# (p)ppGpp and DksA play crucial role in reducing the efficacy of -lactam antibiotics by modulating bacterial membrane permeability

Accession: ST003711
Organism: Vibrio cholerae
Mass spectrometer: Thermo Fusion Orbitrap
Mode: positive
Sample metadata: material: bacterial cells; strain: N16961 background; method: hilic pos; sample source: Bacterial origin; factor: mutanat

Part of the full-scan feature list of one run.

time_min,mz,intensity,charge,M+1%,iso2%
19.62,209.165,1.8e4,-,-,-
19.62,210.185,1.7e4,-,-,-
19.62,547.361,1.6e4,-,-,-
19.62,503.335,1.6e4,-,-,-
19.62,316.285,1.5e4,-,-,-
19.62,591.387,1.4e4,-,-,-
19.62,458.384,1.4e4,-,-,-
19.62,151.097,1.3e4,-,-,-
19.62,272.258,1.3e4,-,-,-
19.62,577.371,1.3e4,-,-,-
19.62,459.308,1.2e4,-,-,-
19.62,294.206,9.7e3,-,-,-
19.62,351.330,8.9e3,-,-,-
19.62,352.306,8.8e3,-,-,-
19.62,381.252,8.1e3,-,-,-
19.62,502.244,7.9e3,-,-,-
19.65,293.175,4.3e4,-,-,-
19.65,205.086,4.1e4,-,-,-
19.65,408.368,3.6e4,-,-,-
19.65,353.079,3.5e4,-,-,-
19.65,315.123,3.5e4,-,-,-
19.65,307.190,3.1e4,-,-,-
19.65,343.154,2.9e4,-,-,-
19.65,332.149,2.8e4,-,-,-
19.65,149.060,2.7e4,-,-,-
19.65,163.075,2.3e4,-,-,-
19.65,428.337,2.1e4,-,-,-
19.65,208.170,1.9e4,-,-,-
19.65,318.206,1.8e4,-,-,-
19.65,364.342,1.7e4,-,-,-
19.65,381.110,1.6e4,-,-,-
19.65,701.005,1.4e4,-,-,-
19.65,356.316,1.3e4,-,-,-
19.65,402.956,1.3e4,-,-,-
19.65,414.322,1.2e4,-,-,-
19.65,223.097,1.2e4,-,-,-
19.65,237.196,1.2e4,-,-,-
19.65,300.290,1.2e4,-,-,-
19.65,313.144,1.1e4,-,-,-
19.65,377.326,1.1e4,-,-,-
19.65,331.131,1.0e4,-,-,-
19.65,382.332,1.0e4,-,-,-
19.65,321.206,9.9e3,-,-,-
19.65,404.955,9.9e3,-,-,-
19.65,399.358,9.4e3,-,-,-
19.65,320.316,9.4e3,-,-,-
19.65,303.289,8.0e3,-,-,-
19.65,381.217,5.7e3,-,-,-
19.68,384.347,5.9e4,1,23,-
19.68,251.981,4.0e4,-,-,-
19.68,394.308,3.5e4,1,31,-
19.68,414.406,3.1e4,1,30,-
19.68,422.303,2.9e4,1,27,-
19.68,352.321,1.7e4,-,-,-
19.68,253.979,1.5e4,-,-,-
19.68,507.228,1.5e4,-,-,-
19.68,425.305,1.3e4,-,-,-
19.68,335.014,1.2e4,-,-,-
19.68,699.007,1.2e4,-,-,-
19.68,336.326,9.8e3,-,-,-
19.68,641.445,9.7e3,-,-,-
19.68,88.022,9.3e3,-,-,-
19.68,403.139,9.1e3,-,-,-
19.68,310.310,8.6e3,-,-,-
19.68,410.374,8.3e3,-,-,-
19.68,282.279,6.4e3,-,-,-
19.68,290.277,6.1e3,-,-,-
19.68,354.337,5.8e3,-,-,-
19.71,367.238,6.0e4,1,22,-
19.71,388.342,3.5e4,-,-,-
19.71,409.272,3.4e4,-,-,-
19.71,429.240,3.4e4,1,38,-
19.71,125.107,2.6e4,-,-,-
19.71,442.400,2.0e4,1,31,-
19.71,457.272,1.1e4,-,-,-
19.71,449.337,1.0e4,-,-,-
19.71,361.982,7.1e3,-,-,-
19.71,399.347,6.6e3,-,-,-
19.71,345.263,5.4e3,-,-,-
19.74,150.113,1.7e4,-,-,-
19.74,427.378,1.6e4,-,-,-
19.74,235.123,8.6e3,-,-,-
19.74,243.183,5.3e3,-,-,-
19.77,94.930,3.9e4,-,-,-
19.77,269.100,9.9e3,-,-,-
19.77,224.107,7.5e3,-,-,-
19.80,345.269,4.7e4,-,-,-
19.80,353.222,4.3e4,1,23,-
19.80,531.408,4.2e4,1,33,-
19.80,444.405,1.4e4,-,-,-
19.80,191.104,1.1e4,-,-,-
19.80,447.347,1.0e4,-,-,-
19.80,306.774,1.0e4,-,-,-
19.80,690.507,9.2e3,-,-,-
19.80,350.764,8.3e3,-,-,-
19.80,122.096,7.2e3,-,-,-
19.80,98.071,7.1e3,-,-,-
19.80,270.829,5.3e3,-,-,-
19.80,465.334,5.0e3,-,-,-
19.80,564.429,4.9e3,-,-,-
19.83,286.777,5.6e3,-,-,-
19.83,97.076,5.5e3,-,-,-
19.83,452.718,4.6e3,-,-,-
19.86,181.170,5.6e4,1,14,-
19.86,462.361,2.2e4,1,25,-
19.86,569.364,1.3e4,-,-,-
19.86,157.134,9.3e3,-,-,-
19.86,483.291,9.2e3,-,-,-
19.86,169.076,8.0e3,-,-,-
19.89,170.154,8.3e3,-,-,-
19.89,203.081,7.2e3,-,-,-
19.89,99.117,7.1e3,-,-,-
19.89,146.165,6.9e3,-,-,-
19.89,372.746,5.9e3,-,-,-
19.91,237.233,1.8e4,-,-,-
19.91,223.217,1.4e4,-,-,-
19.91,268.104,6.4e3,-,-,-
19.91,352.762,5.0e3,-,-,-
19.94,288.290,2.7e4,1,20,-
19.94,209.201,1.3e4,-,-,-
19.94,537.395,8.9e3,-,-,-
19.94,708.512,8.4e3,-,-,-
19.94,263.249,7.4e3,-,-,-
19.94,556.370,5.9e3,-,-,-
19.94,328.736,5.5e3,-,-,-
19.94,546.653,4.7e3,-,-,-
19.94,560.583,4.3e3,-,-,-
19.97,139.123,2.7e4,-,-,-
19.97,701.410,2.7e4,1,52,-
19.97,573.466,2.0e4,-,-,-
19.97,167.154,1.9e4,-,-,-
19.97,560.471,1.1e4,-,-,-
19.97,286.238,5.5e3,-,-,-
19.97,388.720,4.2e3,-,-,-
20.00,515.413,5.4e4,1,30,-
20.00,364.733,8.7e3,-,-,-
20.00,538.163,5.9e3,-,-,-
20.00,348.759,4.6e3,-,-,-
20.03,153.139,1.5e4,-,-,-
20.03,111.092,8.5e3,-,-,-
20.03,215.223,8.3e3,-,-,-
20.03,123.092,5.5e3,-,-,-
20.03,536.604,4.8e3,-,-,-
20.03,403.111,4.7e3,-,-,-
20.06,178.873,3.0e4,-,-,-
20.06,684.203,2.7e4,1,51,40
20.06,242.795,2.1e4,-,-,-
20.06,274.274,1.7e4,-,-,-
20.06,600.520,8.8e3,-,-,-
20.06,374.686,8.0e3,-,-,-
20.06,568.539,5.0e3,-,-,-
20.06,558.586,4.9e3,-,-,-
20.06,510.580,4.5e3,-,-,-
20.09,232.842,8.9e3,-,-,-
20.09,474.603,6.4e3,-,-,-
20.09,308.772,6.2e3,-,-,-
20.09,612.182,5.6e3,-,-,-
20.12,202.180,2.5e4,-,-,-
20.12,398.673,9.8e3,-,-,-
20.12,320.722,7.8e3,-,-,-
20.12,368.722,6.4e3,-,-,-
20.12,122.089,5.6e3,-,-,-
20.15,758.222,2.3e4,-,-,-
20.15,759.222,1.8e4,1,72,-
20.15,326.738,1.2e4,-,-,-
20.15,402.668,8.4e3,-,-,-
20.15,484.653,7.3e3,-,-,-
20.15,380.707,5.8e3,-,-,-
20.15,276.832,5.1e3,-,-,-
20.18,160.901,5.6e4,-,-,-
20.18,628.551,1.1e4,1,51,-
20.18,408.723,7.1e3,-,-,-
20.18,649.481,5.8e3,-,-,-
20.18,292.793,5.1e3,-,-,-
20.18,456.603,4.7e3,-,-,-
20.18,645.464,4.5e3,-,-,-
20.18,394.655,4.2e3,-,-,-
20.21,221.111,2.6e4,-,-,-
20.21,163.123,1.2e4,-,-,-
20.21,228.818,1.1e4,-,-,-
20.21,572.677,4.3e3,-,-,-
20.24,324.740,1.5e4,-,-,-
20.24,400.670,1.2e4,-,-,-
20.24,392.658,9.6e3,-,-,-
20.24,834.240,6.4e3,-,-,-
20.24,382.705,5.4e3,-,-,-
20.24,476.600,4.7e3,-,-,-
20.24,306.740,4.5e3,-,-,-
20.27,382.222,2.7e4,-,-,-
20.27,302.751,1.5e4,-,-,-
20.27,304.300,1.2e4,-,-,-
20.27,677.512,6.3e3,-,-,-
20.27,292.798,6.2e3,-,-,-
20.27,152.888,5.9e3,-,-,-
20.27,284.779,5.4e3,-,-,-
20.27,366.725,5.2e3,-,-,-
20.30,386.694,7.3e3,-,-,-
20.30,312.363,4.8e3,-,-,-
20.33,382.699,1.1e4,-,-,-
20.33,656.583,1.0e4,1,39,-
